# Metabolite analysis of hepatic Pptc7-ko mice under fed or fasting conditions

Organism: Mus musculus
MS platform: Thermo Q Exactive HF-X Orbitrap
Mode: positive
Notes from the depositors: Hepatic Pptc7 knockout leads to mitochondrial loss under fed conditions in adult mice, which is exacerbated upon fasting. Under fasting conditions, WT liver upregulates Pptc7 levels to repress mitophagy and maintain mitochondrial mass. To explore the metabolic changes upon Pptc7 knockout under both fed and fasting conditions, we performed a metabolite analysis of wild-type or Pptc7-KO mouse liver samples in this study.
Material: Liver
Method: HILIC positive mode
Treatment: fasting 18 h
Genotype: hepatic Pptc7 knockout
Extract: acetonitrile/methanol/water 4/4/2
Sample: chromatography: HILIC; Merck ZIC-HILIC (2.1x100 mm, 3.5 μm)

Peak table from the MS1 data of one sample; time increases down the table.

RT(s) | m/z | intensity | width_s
1320 | 256.300 | 5.7e5 | 19
1320 | 351.001 | 5.4e5 | 19
1320 | 758.569 | 4.9e5 | 17
1320 | 377.263 | 4.2e5 | 16
1320 | 473.265 | 3.0e5 | 19
1320 | 767.438 | 2.9e5 | 28
1321 | 279.093 | 2.7e5 | 69
1322 | 136.048 | 1.5e6 | 19
1323 | 146.019 | 3.2e6 | 80
1323 | 104.107 | 2.6e6 | 52
1323 | 376.259 | 1.9e6 | 16
1323 | 393.286 | 1.2e6 | 16
1323 | 284.972 | 1.2e6 | 19
1323 | 202.969 | 1.1e6 | 22
1323 | 218.943 | 3.9e5 | 19
1323 | 366.975 | 2.7e5 | 19
1323 | 433.004 | 2.7e5 | 18
1325 | 300.946 | 3.5e5 | 15
1327 | 287.947 | 2.5e5 | 21
1328 | 437.193 | 1.4e6 | 67
1328 | 453.167 | 9.9e5 | 37
1328 | 152.022 | 4.0e5 | 66
1328 | 271.973 | 3.3e5 | 23
1329 | 701.409 | 2.5e6 | 36
1329 | 607.391 | 5.1e5 | 59
1329 | 512.504 | 3.4e5 | 54
1329 | 414.215 | 5.2e5 | 55
1329 | 727.465 | 4.6e5 | 36
1329 | 540.535 | 3.5e5 | 34
1330 | 136.048 | 1.3e6 | 5
1330 | 189.970 | 4.5e5 | 65
1331 | 163.123 | 3.2e5 | 6
1331 | 169.986 | 4.6e5 | 39
1332 | 398.241 | 1.6e6 | 56
1333 | 185.960 | 2.5e5 | 44
1333 | 216.066 | 3.7e5 | 35
1334 | 212.095 | 3.6e5 | 56
1334 | 128.107 | 3.1e5 | 44
1337 | 79.990 | 2.5e6 | 53
1338 | 726.462 | 1.0e6 | 57
1338 | 432.238 | 8.8e5 | 59
1338 | 799.511 | 4.4e5 | 48
1338 | 129.102 | 3.4e5 | 100
1338 | 272.258 | 3.3e5 | 57
1338 | 528.271 | 2.8e5 | 46
1339 | 288.253 | 2.9e6 | 55
1339 | 415.211 | 2.6e6 | 58
1339 | 777.515 | 7.4e5 | 42
1339 | 666.463 | 5.9e5 | 65
1339 | 682.487 | 4.6e5 | 66
1339 | 399.245 | 3.7e5 | 47
1339 | 126.022 | 1.7e6 | 42
1339 | 147.076 | 6.2e5 | 51
1339 | 207.124 | 3.6e5 | 59
1339 | 132.077 | 2.6e5 | 36
1340 | 143.082 | 4.2e5 | 70
1341 | 122.097 | 5.2e5 | 55
1341 | 90.056 | 3.7e5 | 56
1342 | 136.048 | 1.3e6 | 10
1342 | 118.086 | 1.2e6 | 64
1342 | 115.087 | 8.0e5 | 23
1342 | 132.102 | 2.9e5 | 57
1347 | 111.092 | 6.8e5 | 117
1348 | 167.048 | 2.7e5 | 55
1349 | 138.128 | 2.4e6 | 59
1349 | 776.512 | 1.7e6 | 42
1349 | 136.048 | 1.3e6 | 15
1349 | 722.509 | 1.0e6 | 65
1349 | 798.508 | 8.7e5 | 48
1349 | 230.140 | 3.9e5 | 58
1349 | 526.431 | 3.8e5 | 63
1357 | 194.085 | 4.4e5 | 71
1357 | 750.522 | 3.5e5 | 63
1358 | 86.097 | 1.2e6 | 65
1360 | 119.086 | 3.4e5 | 62
1361 | 438.379 | 3.4e5 | 65
1361 | 512.416 | 2.5e5 | 61
1364 | 482.405 | 3.9e5 | 62
1366 | 104.107 | 1.5e6 | 15
1366 | 270.243 | 4.5e5 | 48
1368 | 378.873 | 6.1e5 | 27
1368 | 570.458 | 2.9e5 | 62
1368 | 208.918 | 9.8e5 | 57
1368 | 233.971 | 5.1e5 | 26
1368 | 190.020 | 4.0e5 | 57
1368 | 139.131 | 2.6e5 | 59
1369 | 120.966 | 9.9e5 | 66
1370 | 277.922 | 1.1e6 | 20
1370 | 463.851 | 3.6e5 | 14
1371 | 136.048 | 1.2e6 | 22
1371 | 362.899 | 8.1e5 | 14
1371 | 447.877 | 4.2e5 | 14
1371 | 199.001 | 3.4e5 | 17
1372 | 695.499 | 2.5e5 | 44
1375 | 123.941 | 2.2e6 | 54
1375 | 144.982 | 2.1e6 | 48
1375 | 139.915 | 1.4e6 | 52
1375 | 146.980 | 9.7e5 | 47
1375 | 181.028 | 7.8e5 | 41
1375 | 136.940 | 6.7e5 | 39
1375 | 205.944 | 3.9e5 | 58
1375 | 224.892 | 3.7e5 | 53
1375 | 309.870 | 3.6e5 | 54
1375 | 141.913 | 2.5e5 | 51
1376 | 192.944 | 1.6e6 | 33
1376 | 165.051 | 5.1e5 | 18
1377 | 199.999 | 9.1e5 | 16
1378 | 293.896 | 9.4e5 | 44
1378 | 721.507 | 1.8e6 | 44
1378 | 694.496 | 5.0e5 | 48
1379 | 118.087 | 8.6e5 | 3
1380 | 97.077 | 3.0e6 | 10
1380 | 112.087 | 1.7e6 | 6
1380 | 151.098 | 1.4e6 | 3
1380 | 115.087 | 1.2e6 | 37
1380 | 76.040 | 7.5e5 | 15
1380 | 128.082 | 3.9e5 | 3
1381 | 74.061 | 1.6e6 | 15
1381 | 112.063 | 1.6e6 | 6
1381 | 109.076 | 1.4e6 | 10
1381 | 141.066 | 6.0e5 | 7
1381 | 194.116 | 5.8e5 | 2
1381 | 82.053 | 4.2e5 | 2
1382 | 72.045 | 1.1e6 | 8
1382 | 152.082 | 9.7e5 | 10
1382 | 160.074 | 5.8e5 | 7
1382 | 139.098 | 5.1e5 | 11
1382 | 196.119 | 3.9e5 | 18
1382 | 96.056 | 2.6e6 | 9
1382 | 85.040 | 2.0e6 | 3
1382 | 71.061 | 1.3e6 | 8
1382 | 80.050 | 7.6e5 | 13
1382 | 97.053 | 3.9e5 | 5
1383 | 121.064 | 3.0e6 | 11
1383 | 165.090 | 3.4e5 | 9
1383 | 147.066 | 3.0e5 | 10
1383 | 137.082 | 2.8e6 | 16
1383 | 166.097 | 2.2e6 | 7
1383 | 200.093 | 1.2e6 | 7
1383 | 243.135 | 8.8e5 | 12
1383 | 197.103 | 8.4e5 | 7
1383 | 175.098 | 8.3e5 | 7
1383 | 268.104 | 7.8e5 | 15
1383 | 159.067 | 6.7e5 | 12
1383 | 220.119 | 5.7e5 | 11
1383 | 239.114 | 4.2e5 | 7
1383 | 124.059 | 2.5e5 | 11
1384 | 148.087 | 2.0e6 | 11
1384 | 130.050 | 1.5e6 | 4
1384 | 189.113 | 1.2e6 | 10
1384 | 279.159 | 8.9e5 | 16
1384 | 165.113 | 6.8e5 | 53
1384 | 127.087 | 4.9e5 | 10
1384 | 191.093 | 4.9e5 | 11
1384 | 262.130 | 4.8e5 | 11
1384 | 177.113 | 4.0e5 | 7
1384 | 177.077 | 3.6e5 | 7
1384 | 178.085 | 3.0e5 | 7
1385 | 84.056 | 2.6e6 | 13
1385 | 108.069 | 2.3e6 | 23
1385 | 105.045 | 1.9e6 | 10
1385 | 79.042 | 6.6e5 | 10
1385 | 82.042 | 5.9e5 | 15
1385 | 111.056 | 5.1e5 | 24
1385 | 116.071 | 4.0e5 | 67
1385 | 106.053 | 3.1e5 | 9
1386 | 125.082 | 2.2e6 | 11
1386 | 174.090 | 1.8e6 | 11
1386 | 112.063 | 1.7e6 | 15
1386 | 129.066 | 1.3e6 | 7
1386 | 133.063 | 1.1e6 | 8
1386 | 108.064 | 1.1e6 | 12
1386 | 126.066 | 8.0e5 | 17
1386 | 102.055 | 4.4e5 | 20
1386 | 173.082 | 4.2e5 | 8
1386 | 166.085 | 3.3e5 | 8
1386 | 139.050 | 2.8e5 | 9
1386 | 112.051 | 2.0e6 | 5
1386 | 110.072 | 1.4e6 | 13
1387 | 98.008 | 4.8e5 | 8
1387 | 80.998 | 3.9e5 | 7
1388 | 114.092 | 3.5e5 | 15
1388 | 130.050 | 2.0e6 | 57
1388 | 144.066 | 1.8e6 | 20
1388 | 129.066 | 1.5e6 | 23
1389 | 97.064 | 2.1e6 | 16
1389 | 153.127 | 6.9e5 | 52
1389 | 183.088 | 5.1e5 | 13
1389 | 69.045 | 4.9e5 | 12
1390 | 112.051 | 2.7e6 | 4
1390 | 147.079 | 2.4e6 | 12
1390 | 138.103 | 1.7e6 | 20
1390 | 133.063 | 1.2e6 | 4
1390 | 190.109 | 9.2e5 | 16
1390 | 391.284 | 4.5e5 | 19
1390 | 113.035 | 3.7e5 | 20
1390 | 70.066 | 3.4e5 | 12
1390 | 256.263 | 3.4e5 | 65
1390 | 193.108 | 3.0e5 | 23
1391 | 138.066 | 1.7e6 | 28
